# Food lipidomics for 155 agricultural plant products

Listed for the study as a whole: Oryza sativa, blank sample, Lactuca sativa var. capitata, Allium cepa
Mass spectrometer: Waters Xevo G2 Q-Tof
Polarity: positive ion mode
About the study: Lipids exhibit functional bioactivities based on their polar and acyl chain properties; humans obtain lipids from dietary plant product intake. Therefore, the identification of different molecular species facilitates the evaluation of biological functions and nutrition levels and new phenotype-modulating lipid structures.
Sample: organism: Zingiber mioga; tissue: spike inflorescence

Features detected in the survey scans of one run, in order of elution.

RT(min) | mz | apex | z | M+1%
10.18 | 169.134 | 1.1e3 | - | -
10.18 | 1272.090 | 9.7e2 | - | -
10.18 | 1236.031 | 8.0e2 | - | -
10.18 | 718.532 | 6.2e2 | - | -
10.18 | 947.853 | 4.8e2 | - | -
10.19 | 1234.088 | 1.2e3 | - | -
10.19 | 690.495 | 8.5e2 | - | -
10.19 | 950.910 | 5.2e2 | - | -
10.19 | 718.549 | 4.5e2 | - | -
10.19 | 893.834 | 3.5e2 | - | -
10.19 | 1273.096 | 1.2e3 | 1 | 72
10.19 | 139.120 | 6.9e2 | - | -
10.19 | 1234.045 | 6.1e2 | - | -
10.20 | 600.441 | 6.2e2 | - | -
10.20 | 716.724 | 4.4e2 | - | -
10.20 | 900.808 | 3.3e2 | - | -
10.20 | 427.392 | 1.2e3 | - | -
10.20 | 973.898 | 6.0e2 | - | -
10.20 | 949.886 | 5.0e2 | - | -
10.20 | 183.145 | 3.8e2 | - | -
10.21 | 908.861 | 2.4e3 | - | -
10.21 | 972.893 | 6.1e2 | - | -
10.21 | 171.154 | 4.8e2 | - | -
10.21 | 715.508 | 3.7e2 | - | -
10.21 | 1237.009 | 7.0e2 | - | -
10.21 | 910.868 | 4.7e2 | - | -
10.21 | 782.565 | 4.2e2 | - | -
10.21 | 870.745 | 3.6e2 | - | -
10.22 | 149.933 | 8.9e2 | - | -
10.22 | 301.218 | 4.6e2 | - | -
10.22 | 794.775 | 1.1e3 | - | -
10.23 | 1011.900 | 1.6e3 | - | -
10.23 | 1234.057 | 3.8e2 | - | -
10.23 | 575.501 | 3.4e2 | - | -
10.23 | 128.108 | 5.0e2 | - | -
10.23 | 688.498 | 4.4e2 | - | -
10.24 | 794.764 | 9.8e2 | 1 | 69
10.24 | 149.025 | 9.4e2 | - | -
10.24 | 392.289 | 5.4e2 | - | -
10.24 | 891.851 | 3.8e2 | - | -
10.24 | 998.708 | 3.5e2 | - | -
10.24 | 901.791 | 4.6e2 | - | -
10.24 | 972.875 | 3.9e2 | - | -
10.24 | 141.093 | 3.4e2 | - | -
10.26 | 935.873 | 1.9e3 | - | -
10.26 | 1051.950 | 6.5e2 | - | -
10.26 | 937.875 | 4.4e2 | - | -
10.26 | 207.160 | 4.2e2 | - | -
10.26 | 977.906 | 3.5e2 | - | -
10.26 | 1039.944 | 3.5e2 | - | -
10.26 | 786.593 | 3.5e2 | - | -
10.27 | 756.553 | 7.4e2 | - | -
10.27 | 975.905 | 4.8e2 | - | -
10.27 | 950.909 | 5.9e2 | - | -
10.27 | 796.749 | 5.5e2 | - | -
10.27 | 1051.937 | 5.3e2 | - | -
10.28 | 1052.946 | 8.0e2 | - | -
10.28 | 976.924 | 7.1e2 | 1 | 59
10.28 | 1231.066 | 5.3e2 | - | -
10.28 | 946.865 | 4.5e2 | - | -
10.28 | 936.887 | 8.0e2 | - | -
10.28 | 796.764 | 6.5e2 | - | -
10.29 | 1182.048 | 9.5e2 | - | -
10.29 | 129.104 | 3.5e2 | - | -
10.29 | 190.957 | 8.8e2 | - | -
10.30 | 975.917 | 5.9e2 | - | -
10.30 | 976.907 | 4.7e2 | - | -
10.30 | 950.876 | 4.7e2 | - | -
10.30 | 922.865 | 4.8e2 | - | -
10.30 | 156.113 | 3.3e2 | - | -
10.30 | 183.149 | 4.4e2 | - | -
10.31 | 1052.922 | 4.6e2 | - | -
10.31 | 718.543 | 4.5e2 | - | -
10.31 | 712.494 | 3.7e2 | - | -
10.31 | 1181.069 | 7.6e2 | - | -
10.32 | 972.913 | 4.1e2 | - | -
10.33 | 1181.045 | 7.3e2 | - | -
10.33 | 1207.073 | 6.3e2 | - | -
10.33 | 1351.190 | 3.6e2 | - | -
10.33 | 169.133 | 1.1e3 | - | -
10.33 | 691.512 | 5.1e2 | - | -
10.34 | 998.903 | 8.3e2 | - | -
10.34 | 976.918 | 3.9e2 | - | -
10.34 | 599.519 | 3.5e2 | - | -
10.34 | 137.109 | 3.9e2 | - | -
10.35 | 171.148 | 4.3e2 | - | -
10.35 | 128.107 | 6.0e2 | - | -
10.35 | 935.872 | 4.6e2 | - | -
10.35 | 1183.073 | 4.3e2 | - | -
10.36 | 149.024 | 1.0e3 | - | -
10.36 | 999.922 | 5.0e2 | - | -
10.36 | 690.501 | 1.0e3 | 1 | 48
10.36 | 714.495 | 5.0e2 | - | -
10.37 | 998.949 | 3.6e2 | - | -
10.37 | 1207.058 | 7.6e2 | - | -
10.37 | 1311.187 | 5.7e2 | - | -
10.37 | 1182.063 | 4.1e2 | - | -
10.38 | 128.103 | 3.4e2 | - | -
10.38 | 139.122 | 4.9e2 | - | -
10.38 | 392.285 | 7.2e2 | - | -
10.39 | 998.917 | 5.2e2 | - | -
10.39 | 904.836 | 3.4e2 | - | -
10.39 | 714.503 | 5.1e2 | - | -
10.40 | 170.130 | 1.3e3 | - | -
10.40 | 301.218 | 5.7e2 | - | -
10.40 | 427.379 | 4.7e2 | - | -
10.40 | 1003.928 | 4.7e2 | - | -
10.40 | 850.777 | 5.9e2 | - | -
10.40 | 167.035 | 4.1e2 | - | -
10.41 | 1001.919 | 7.2e2 | - | -
10.41 | 188.956 | 1.0e3 | - | -
10.41 | 697.481 | 4.6e2 | - | -
10.41 | 692.526 | 4.3e2 | - | -
10.42 | 111.092 | 1.0e3 | - | -
10.42 | 919.870 | 4.3e2 | - | -
10.42 | 1003.938 | 3.9e2 | - | -
10.42 | 782.567 | 6.0e2 | - | -
10.42 | 301.222 | 3.6e2 | - | -
10.42 | 1027.974 | 3.5e2 | - | -
10.43 | 714.514 | 5.0e2 | - | -
10.43 | 1243.066 | 3.5e2 | - | -
10.43 | 1207.051 | 2.0e3 | - | -
10.43 | 900.803 | 3.4e2 | - | -
10.44 | 129.103 | 7.1e2 | - | -
10.44 | 279.157 | 6.9e2 | - | -
10.44 | 923.888 | 5.9e2 | - | -
10.44 | 918.872 | 4.3e2 | - | -
10.44 | 1027.925 | 9.2e2 | 1 | 78
10.44 | 392.285 | 7.1e2 | - | -
10.44 | 965.836 | 4.0e2 | - | -
10.45 | 1236.101 | 6.1e2 | - | -
10.45 | 758.578 | 5.7e2 | - | -
10.45 | 922.895 | 5.0e2 | - | -
10.45 | 1001.934 | 4.3e2 | - | -
10.45 | 1002.947 | 5.3e2 | - | -
10.45 | 980.709 | 3.4e2 | - | -
10.46 | 714.504 | 9.2e2 | - | -
10.46 | 1249.093 | 7.7e2 | - | -
10.46 | 1261.089 | 3.5e2 | - | -
10.46 | 149.023 | 1.1e3 | - | -
10.46 | 128.107 | 4.4e2 | - | -
10.47 | 1275.120 | 1.3e3 | - | -
10.47 | 1277.096 | 6.0e2 | - | -
10.47 | 114.090 | 4.5e2 | - | -
10.47 | 575.514 | 4.0e2 | - | -
10.47 | 691.520 | 3.8e2 | - | -
10.47 | 279.161 | 5.3e2 | - | -
10.47 | 1248.102 | 5.2e2 | - | -
10.47 | 1213.024 | 4.4e2 | - | -
10.47 | 1274.106 | 7.8e2 | - | -
10.47 | 716.522 | 6.9e2 | - | -
10.47 | 125.108 | 6.6e2 | - | -
10.47 | 371.313 | 3.4e2 | - | -
10.48 | 1207.066 | 2.2e3 | 1 | 89
10.48 | 170.128 | 1.0e3 | - | -
10.48 | 1238.023 | 8.3e2 | - | -
10.48 | 1276.116 | 7.1e2 | - | -
10.48 | 1242.042 | 4.7e2 | - | -
10.48 | 338.339 | 4.7e2 | - | -
10.49 | 171.157 | 5.7e2 | - | -
10.49 | 397.384 | 5.6e2 | - | -
10.49 | 901.812 | 5.1e2 | - | -
10.49 | 900.803 | 4.5e2 | - | -
10.49 | 1207.049 | 1.8e3 | 1 | 88
10.49 | 1249.074 | 4.0e2 | - | -
10.49 | 948.904 | 4.0e2 | - | -
10.49 | 129.102 | 3.9e2 | - | -
10.50 | 949.884 | 5.3e2 | - | -
10.50 | 758.567 | 5.3e2 | - | -
10.50 | 688.493 | 4.6e2 | - | -
10.50 | 890.819 | 4.3e2 | - | -
10.50 | 922.856 | 4.0e2 | - | -
10.50 | 149.932 | 1.2e3 | - | -
10.50 | 1236.074 | 9.0e2 | - | -
10.50 | 918.858 | 5.5e2 | - | -
10.51 | 1243.036 | 6.7e2 | - | -
10.51 | 691.507 | 3.9e2 | - | -
10.51 | 1053.021 | 4.4e2 | - | -
10.51 | 207.159 | 6.8e2 | - | -
10.51 | 171.136 | 3.7e2 | - | -
10.51 | 167.037 | 3.5e2 | - | -
10.52 | 183.149 | 4.3e2 | - | -
10.52 | 949.897 | 3.8e2 | - | -
10.53 | 188.959 | 1.0e3 | - | -
10.53 | 688.504 | 4.9e2 | - | -
10.53 | 987.917 | 1.5e3 | - | -
10.53 | 1207.093 | 5.2e2 | - | -
10.53 | 756.561 | 3.4e2 | - | -
10.53 | 392.293 | 3.3e2 | - | -
10.54 | 301.220 | 6.0e2 | - | -
10.54 | 718.533 | 5.7e2 | - | -
10.54 | 923.897 | 3.8e2 | - | -
10.55 | 129.105 | 5.8e2 | - | -
10.55 | 419.325 | 4.7e2 | - | -
10.55 | 285.223 | 4.4e2 | - | -
10.55 | 919.885 | 5.3e2 | - | -
10.55 | 1027.942 | 5.2e2 | - | -
10.55 | 902.818 | 3.4e2 | - | -
10.56 | 1053.956 | 7.0e2 | - | -
10.56 | 183.143 | 5.0e2 | - | -
